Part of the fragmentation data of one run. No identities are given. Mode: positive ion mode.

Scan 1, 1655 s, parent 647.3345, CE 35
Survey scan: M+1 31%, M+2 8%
mz: 631.3416 ab: 72 / mz: 630.3741 ab: 933 / mz: 629.3762 ab: 1000 / mz: 613.3388 ab: 76 / mz: 612.3870 ab: 213 / mz: 611.3492 ab: 151 / mz: 594.3915 ab: 40 / mz: 517.3587 ab: 254 / mz: 516.2872 ab: 448 / mz: 499.3253 ab: 159 / mz: 498.3130 ab: 156 / mz: 482.2904 ab: 36 / mz: 481.2589 ab: 53 / mz: 449.3015 ab: 139 / mz: 448.2430 ab: 268 / mz: 431.3478 ab: 72 / mz: 430.2991 ab: 184 / mz: 429.2138 ab: 188 / mz: 412.3167 ab: 79 / mz: 411.2411 ab: 147 / mz: 394.2195 ab: 34 / mz: 347.2540 ab: 56 / mz: 230.0808 ab: 64

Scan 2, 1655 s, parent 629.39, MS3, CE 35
mz: 612.3957 ab: 394 / mz: 611.3591 ab: 833 / mz: 595.3914 ab: 35 / mz: 594.4114 ab: 126 / mz: 593.3140 ab: 43 / mz: 585.6544 ab: 34 / mz: 501.2112 ab: 32 / mz: 498.3850 ab: 196 / mz: 481.2295 ab: 65 / mz: 480.2513 ab: 223 / mz: 430.2917 ab: 1000 / mz: 413.2875 ab: 86 / mz: 412.1679 ab: 53 / mz: 411.2228 ab: 41 / mz: 394.3380 ab: 55 / mz: 370.3710 ab: 92 / mz: 347.2126 ab: 39 / mz: 329.3653 ab: 75 / mz: 312.1354 ab: 46 / mz: 311.2913 ab: 33 / mz: 298.9577 ab: 45 / mz: 282.2394 ab: 35 / mz: 266.2086 ab: 86 / mz: 212.8907 ab: 38

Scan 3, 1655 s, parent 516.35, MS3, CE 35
mz: 499.3409 ab: 179 / mz: 498.2968 ab: 1000 / mz: 481.2225 ab: 189 / mz: 388.1724 ab: 91 / mz: 370.3206 ab: 36 / mz: 317.1755 ab: 292 / mz: 299.2997 ab: 36

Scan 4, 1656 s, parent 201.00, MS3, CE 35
mz: 173.0338 ab: 1000 / mz: 172.1197 ab: 73 / mz: 155.1068 ab: 89

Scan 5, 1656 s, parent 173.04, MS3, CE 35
mz: 155.9797 ab: 63 / mz: 155.0547 ab: 54 / mz: 143.0996 ab: 95 / mz: 128.0775 ab: 543 / mz: 117.0065 ab: 58 / mz: 86.9714 ab: 1000 / mz: 85.9405 ab: 380 / mz: 69.9847 ab: 49

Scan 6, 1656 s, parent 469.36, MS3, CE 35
mz: 452.2301 ab: 594 / mz: 450.9835 ab: 66 / mz: 341.2235 ab: 710 / mz: 243.1898 ab: 1000 / mz: 226.7893 ab: 49 / mz: 225.8698 ab: 333 / mz: 209.0796 ab: 130 / mz: 191.2205 ab: 33 / mz: 116.1461 ab: 37

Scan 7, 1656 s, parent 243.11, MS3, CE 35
mz: 226.0539 ab: 1000 / mz: 225.1051 ab: 633 / mz: 198.2016 ab: 33 / mz: 129.0980 ab: 146

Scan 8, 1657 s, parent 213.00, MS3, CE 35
mz: 185.1453 ab: 1000

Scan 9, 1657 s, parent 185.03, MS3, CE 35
mz: 156.8462 ab: 74 / mz: 100.1208 ab: 38 / mz: 85.9722 ab: 1000 / mz: 72.0655 ab: 77

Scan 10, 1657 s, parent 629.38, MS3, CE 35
mz: 612.3991 ab: 391 / mz: 611.3694 ab: 969 / mz: 595.3702 ab: 39 / mz: 594.3405 ab: 205 / mz: 593.5325 ab: 49 / mz: 585.3608 ab: 62 / mz: 576.3073 ab: 38 / mz: 498.2203 ab: 167 / mz: 481.4025 ab: 104 / mz: 480.2833 ab: 213 / mz: 430.2349 ab: 1000 / mz: 413.1714 ab: 93 / mz: 412.2302 ab: 111 / mz: 411.1260 ab: 43 / mz: 395.4850 ab: 35 / mz: 370.2199 ab: 59 / mz: 347.2501 ab: 73 / mz: 329.3146 ab: 106 / mz: 312.3251 ab: 37 / mz: 311.5390 ab: 43 / mz: 299.1296 ab: 65 / mz: 265.9533 ab: 72

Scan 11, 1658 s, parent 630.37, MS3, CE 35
mz: 613.4598 ab: 300 / mz: 612.3932 ab: 1000 / mz: 611.3232 ab: 248 / mz: 595.4107 ab: 240 / mz: 594.4748 ab: 178 / mz: 586.4359 ab: 54 / mz: 577.3227 ab: 53 / mz: 576.3771 ab: 42 / mz: 501.5936 ab: 36 / mz: 499.2562 ab: 154 / mz: 498.3701 ab: 94 / mz: 484.3118 ab: 32 / mz: 482.3636 ab: 50 / mz: 481.2200 ab: 190 / mz: 480.5989 ab: 93 / mz: 431.3390 ab: 739 / mz: 430.2399 ab: 421 / mz: 414.2369 ab: 101 / mz: 413.2189 ab: 85 / mz: 412.3126 ab: 99 / mz: 411.1669 ab: 39 / mz: 401.4877 ab: 30 / mz: 395.1682 ab: 71 / mz: 394.1177 ab: 35 / mz: 386.9591 ab: 31 / mz: 371.1677 ab: 36 / mz: 370.0576 ab: 55 / mz: 330.1174 ab: 44 / mz: 329.1147 ab: 73 / mz: 282.2189 ab: 35 / mz: 266.2205 ab: 38

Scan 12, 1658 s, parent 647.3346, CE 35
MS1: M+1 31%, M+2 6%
mz: 630.4239 ab: 101 / mz: 629.3699 ab: 1000 / mz: 612.3727 ab: 87 / mz: 611.3785 ab: 137 / mz: 516.3049 ab: 397 / mz: 499.2960 ab: 34 / mz: 498.3229 ab: 226 / mz: 481.3000 ab: 39 / mz: 480.2698 ab: 36 / mz: 448.2401 ab: 282 / mz: 430.3350 ab: 86 / mz: 429.1650 ab: 145 / mz: 411.2400 ab: 83 / mz: 394.2695 ab: 64 / mz: 347.2405 ab: 32 / mz: 230.0708 ab: 40

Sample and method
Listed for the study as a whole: food metagenome, blank sample
Mass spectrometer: LTQ-FT (Thermo Fisher Scientific)
This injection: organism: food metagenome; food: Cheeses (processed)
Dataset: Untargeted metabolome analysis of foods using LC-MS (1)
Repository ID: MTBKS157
